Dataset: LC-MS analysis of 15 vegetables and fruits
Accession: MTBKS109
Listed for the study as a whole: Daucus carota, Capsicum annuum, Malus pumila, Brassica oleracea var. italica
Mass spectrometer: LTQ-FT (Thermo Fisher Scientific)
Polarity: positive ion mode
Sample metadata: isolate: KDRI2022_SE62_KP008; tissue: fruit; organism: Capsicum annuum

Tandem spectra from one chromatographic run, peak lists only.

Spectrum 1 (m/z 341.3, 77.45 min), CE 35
|m/z (Th)|INTENSITY|
|:-:|:-:|
|307.3|5|
|325.2|100|

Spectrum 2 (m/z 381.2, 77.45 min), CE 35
|m/z (Th)|INTENSITY|
|:-:|:-:|
|308.3|8|
|363.3|100|

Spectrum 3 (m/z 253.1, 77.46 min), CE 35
|m/z (Th)|INTENSITY|
|:-:|:-:|
|82.9|4|
|104.0|6|
|104.8|5|
|130.0|8|
|146.0|5|
|149.9|4|
|151.0|58|
|152.0|65|
|162.0|6|
|170.1|5|
|172.0|6|
|176.0|21|
|182.9|6|
|188.0|11|
|194.0|8|
|196.0|5|
|198.0|11|
|200.1|5|
|206.0|26|
|208.1|6|
|210.2|6|
|211.2|21|
|212.0|5|
|218.0|20|
|224.0|8|
|225.9|16|
|236.0|100|
|237.1|5|
|239.1|25|

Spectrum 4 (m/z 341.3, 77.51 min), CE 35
|m/z (Th)|INTENSITY|
|:-:|:-:|
|325.2|100|

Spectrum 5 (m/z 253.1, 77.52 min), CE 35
|m/z (Th)|INTENSITY|
|:-:|:-:|
|110.0|5|
|129.0|8|
|130.0|5|
|145.6|8|
|148.0|4|
|151.0|100|
|152.0|83|
|157.9|6|
|166.9|7|
|170.0|4|
|172.1|5|
|176.1|14|
|180.2|7|
|188.1|4|
|189.8|6|
|191.2|5|
|193.9|7|
|198.1|6|
|206.1|18|
|208.1|12|
|210.0|13|
|211.1|4|
|212.0|4|
|212.7|5|
|218.0|29|
|226.0|30|
|236.0|92|
|237.0|7|
|239.1|22|

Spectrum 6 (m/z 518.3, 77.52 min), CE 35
|m/z (Th)|INTENSITY|
|:-:|:-:|
|184.0|34|
|185.1|8|
|500.3|14|
|501.3|100|

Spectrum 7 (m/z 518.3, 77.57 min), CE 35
|m/z (Th)|INTENSITY|
|:-:|:-:|
|184.0|41|
|185.1|11|
|500.5|32|
|501.4|100|

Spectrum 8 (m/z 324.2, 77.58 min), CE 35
|m/z (Th)|INTENSITY|
|:-:|:-:|
|212.0|4|
|268.2|100|

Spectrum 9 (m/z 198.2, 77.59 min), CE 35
|m/z (Th)|INTENSITY|
|:-:|:-:|
|66.9|18|
|68.9|41|
|70.9|11|
|71.8|15|
|78.8|24|
|80.8|45|
|82.9|100|
|83.9|4|
|84.9|7|
|85.9|22|
|92.9|36|
|94.9|47|
|96.3|11|
|97.0|85|
|99.8|27|
|107.0|58|
|108.9|17|
|110.9|30|
|114.0|30|
|115.9|5|
|121.0|58|
|125.0|21|
|128.0|26|
|134.9|7|
|137.9|4|
|139.1|6|
|142.0|8|
|152.0|9|
|156.0|17|
|163.1|13|
|170.1|9|
|177.9|5|
|180.1|24|
|181.1|9|
|198.1|7|

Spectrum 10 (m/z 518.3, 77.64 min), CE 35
|m/z (Th)|INTENSITY|
|:-:|:-:|
|184.0|32|
|185.1|7|
|500.4|19|
|501.4|100|

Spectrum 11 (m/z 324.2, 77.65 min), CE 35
|m/z (Th)|INTENSITY|
|:-:|:-:|
|268.2|100|

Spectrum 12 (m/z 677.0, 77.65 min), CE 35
|m/z (Th)|INTENSITY|
|:-:|:-:|
|237.3|11|
|272.1|37|
|279.2|14|
|281.1|18|
|338.3|71|
|376.5|9|
|384.8|49|
|405.3|18|
|415.3|11|
|433.2|9|
|441.2|15|
|455.6|22|
|465.3|39|
|468.9|8|
|474.3|13|
|492.4|11|
|496.3|26|
|516.1|29|
|530.3|13|
|547.2|17|
|569.3|20|
|581.2|15|
|587.7|20|
|600.6|16|
|613.3|29|
|616.7|23|
|624.6|13|
|626.9|7|
|632.5|42|
|640.1|16|
|641.3|34|
|645.6|16|
|649.4|14|
|653.9|24|
|658.8|100|
|659.5|35|

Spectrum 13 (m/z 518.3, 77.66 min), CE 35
|m/z (Th)|INTENSITY|
|:-:|:-:|
|184.0|31|
|185.0|13|
|186.0|9|
|501.6|24|
|502.4|100|
|503.5|4|

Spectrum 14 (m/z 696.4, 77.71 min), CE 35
|m/z (Th)|INTENSITY|
|:-:|:-:|
|245.3|23|
|263.2|68|
|265.2|9|
|281.0|7|
|309.3|14|
|317.4|12|
|320.3|16|
|325.2|6|
|337.3|56|
|352.8|6|
|355.1|60|
|359.3|47|
|370.7|6|
|409.0|15|
|452.2|10|
|468.4|13|
|474.3|6|
|476.0|7|
|517.1|41|
|534.1|12|
|552.2|14|
|556.4|26|
|589.3|11|
|594.0|11|
|601.0|18|
|602.3|12|
|613.3|7|
|621.7|8|
|648.0|9|
|650.0|6|
|660.8|47|
|661.5|17|
|665.1|7|
|677.5|32|
|678.6|100|
|679.3|39|

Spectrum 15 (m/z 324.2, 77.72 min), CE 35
|m/z (Th)|INTENSITY|
|:-:|:-:|
|268.1|100|

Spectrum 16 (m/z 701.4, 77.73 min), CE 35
|m/z (Th)|INTENSITY|
|:-:|:-:|
|539.3|100|
|540.4|19|

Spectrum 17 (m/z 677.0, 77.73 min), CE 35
|m/z (Th)|INTENSITY|
|:-:|:-:|
|244.3|14|
|269.2|46|
|318.2|24|
|340.1|15|
|355.1|22|
|370.1|22|
|383.3|23|
|385.3|39|
|399.3|30|
|431.1|51|
|437.3|53|
|444.1|47|
|453.1|59|
|477.0|16|
|489.9|16|
|500.5|27|
|518.6|19|
|533.6|42|
|545.5|17|
|551.2|37|
|556.4|41|
|561.3|15|
|566.4|57|
|570.2|46|
|573.5|23|
|579.8|23|
|618.2|60|
|624.2|18|
|629.0|16|
|631.4|30|
|638.4|15|
|641.2|100|
|642.3|31|
|644.3|36|
|658.5|84|
|659.2|45|

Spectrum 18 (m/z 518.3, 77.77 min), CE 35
|m/z (Th)|INTENSITY|
|:-:|:-:|
|184.0|30|
|500.4|100|

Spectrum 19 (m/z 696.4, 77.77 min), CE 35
|m/z (Th)|INTENSITY|
|:-:|:-:|
|212.3|17|
|263.3|31|
|288.1|14|
|302.0|7|
|309.3|5|
|312.9|7|
|337.3|24|
|349.2|12|
|355.1|100|
|381.5|11|
|384.2|5|
|397.6|9|
|428.2|5|
|436.8|5|
|438.0|5|
|464.5|5|
|465.1|7|
|488.2|5|
|516.6|28|
|533.4|5|
|534.7|8|
|566.1|5|
|583.2|6|
|603.8|8|
|607.5|5|
|622.6|4|
|628.1|13|
|633.1|23|
|638.3|11|
|647.3|6|
|654.9|5|
|660.7|18|
|662.7|9|
|673.1|14|
|677.7|43|
|678.7|12|

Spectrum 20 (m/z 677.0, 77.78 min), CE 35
|m/z (Th)|INTENSITY|
|:-:|:-:|
|251.3|16|
|263.2|13|
|269.0|29|
|276.9|28|
|303.4|21|
|335.1|9|
|339.5|48|
|347.2|17|
|352.1|15|
|357.3|12|
|383.0|16|
|393.3|15|
|399.5|28|
|441.6|38|
|448.2|16|
|449.2|16|
|453.2|9|
|464.3|16|
|496.2|17|
|514.2|30|
|525.1|18|
|544.5|15|
|560.4|11|
|573.5|25|
|585.2|28|
|591.3|13|
|613.5|11|
|616.2|26|
|629.6|16|
|641.5|12|
|642.6|100|
|658.4|12|
|659.2|49|
|659.8|12|
|662.7|32|
|667.4|20|

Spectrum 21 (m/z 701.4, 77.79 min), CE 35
|m/z (Th)|INTENSITY|
|:-:|:-:|
|539.4|100|
|540.4|17|
|683.4|5|

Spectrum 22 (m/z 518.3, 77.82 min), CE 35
|m/z (Th)|INTENSITY|
|:-:|:-:|
|184.0|31|
|500.3|100|

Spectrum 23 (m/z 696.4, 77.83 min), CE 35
|m/z (Th)|INTENSITY|
|:-:|:-:|
|197.1|9|
|245.3|13|
|286.0|10|
|306.9|15|
|309.5|17|
|312.7|12|
|321.4|17|
|325.2|13|
|339.1|11|
|355.2|93|
|360.6|9|
|381.5|22|
|390.0|17|
|390.8|16|
|428.9|15|
|499.5|27|
|516.6|77|
|540.4|14|
|545.5|23|
|546.3|15|
|547.3|9|
|558.3|12|
|589.1|11|
|591.5|45|
|598.5|21|
|605.7|22|
|632.8|17|
|649.7|10|
|651.9|10|
|660.0|26|
|664.5|41|
|665.2|22|
|677.5|48|
|678.5|100|
|679.5|44|
|680.3|14|

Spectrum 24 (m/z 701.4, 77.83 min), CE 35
|m/z (Th)|INTENSITY|
|:-:|:-:|
|539.4|100|
|540.4|26|
|683.0|7|

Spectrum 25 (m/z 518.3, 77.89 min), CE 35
|m/z (Th)|INTENSITY|
|:-:|:-:|
|184.1|30|
|500.4|100|

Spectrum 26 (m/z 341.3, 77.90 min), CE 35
|m/z (Th)|INTENSITY|
|:-:|:-:|
|307.3|4|
|325.2|100|

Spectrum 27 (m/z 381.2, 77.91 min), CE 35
|m/z (Th)|INTENSITY|
|:-:|:-:|
|362.7|4|
|363.3|100|

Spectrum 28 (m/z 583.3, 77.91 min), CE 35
|m/z (Th)|INTENSITY|
|:-:|:-:|
|389.2|5|
|402.3|16|
|523.3|8|
|524.2|4|
|539.2|4|
|548.4|10|
|564.6|10|
|565.3|100|
|566.3|15|
|567.1|8|
|568.3|98|
|569.4|14|

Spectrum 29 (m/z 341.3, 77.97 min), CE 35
|m/z (Th)|INTENSITY|
|:-:|:-:|
|325.2|100|

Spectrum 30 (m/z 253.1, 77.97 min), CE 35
|m/z (Th)|INTENSITY|
|:-:|:-:|
|107.9|5|
|128.9|4|
|129.9|8|
|145.9|7|
|150.9|47|
|151.8|58|
|166.1|6|
|168.1|5|
|170.0|9|
|176.0|7|
|190.1|6|
|194.0|6|
|198.2|11|
|200.1|14|
|206.0|21|
|207.9|7|
|210.0|8|
|218.1|29|
|225.9|16|
|235.9|100|
|239.2|23|
|253.2|5|

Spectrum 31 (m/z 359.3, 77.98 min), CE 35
|m/z (Th)|INTENSITY|
|:-:|:-:|
|247.0|6|
|251.2|17|
|265.2|5|
|278.2|15|
|323.3|9|
|341.2|100|
|349.8|5|

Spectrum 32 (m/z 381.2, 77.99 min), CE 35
|m/z (Th)|INTENSITY|
|:-:|:-:|
|308.3|6|
|363.3|100|
|364.3|5|

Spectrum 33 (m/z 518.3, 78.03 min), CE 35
|m/z (Th)|INTENSITY|
|:-:|:-:|
|184.0|28|
|185.1|7|
|501.3|100|

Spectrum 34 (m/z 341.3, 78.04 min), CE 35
|m/z (Th)|INTENSITY|
|:-:|:-:|
|307.2|4|
|325.2|100|

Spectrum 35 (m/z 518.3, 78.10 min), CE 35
|m/z (Th)|INTENSITY|
|:-:|:-:|
|184.0|31|
|185.0|7|
|501.3|100|

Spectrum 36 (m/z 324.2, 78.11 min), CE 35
|m/z (Th)|INTENSITY|
|:-:|:-:|
|268.1|100|

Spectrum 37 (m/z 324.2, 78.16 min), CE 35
|m/z (Th)|INTENSITY|
|:-:|:-:|
|268.1|100|

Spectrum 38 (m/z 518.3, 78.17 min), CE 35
|m/z (Th)|INTENSITY|
|:-:|:-:|
|184.1|24|
|185.0|5|
|500.6|20|
|501.5|100|

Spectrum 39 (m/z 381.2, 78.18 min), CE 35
|m/z (Th)|INTENSITY|
|:-:|:-:|
|363.2|100|
|364.2|5|

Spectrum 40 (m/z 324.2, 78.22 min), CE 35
|m/z (Th)|INTENSITY|
|:-:|:-:|
|268.1|100|
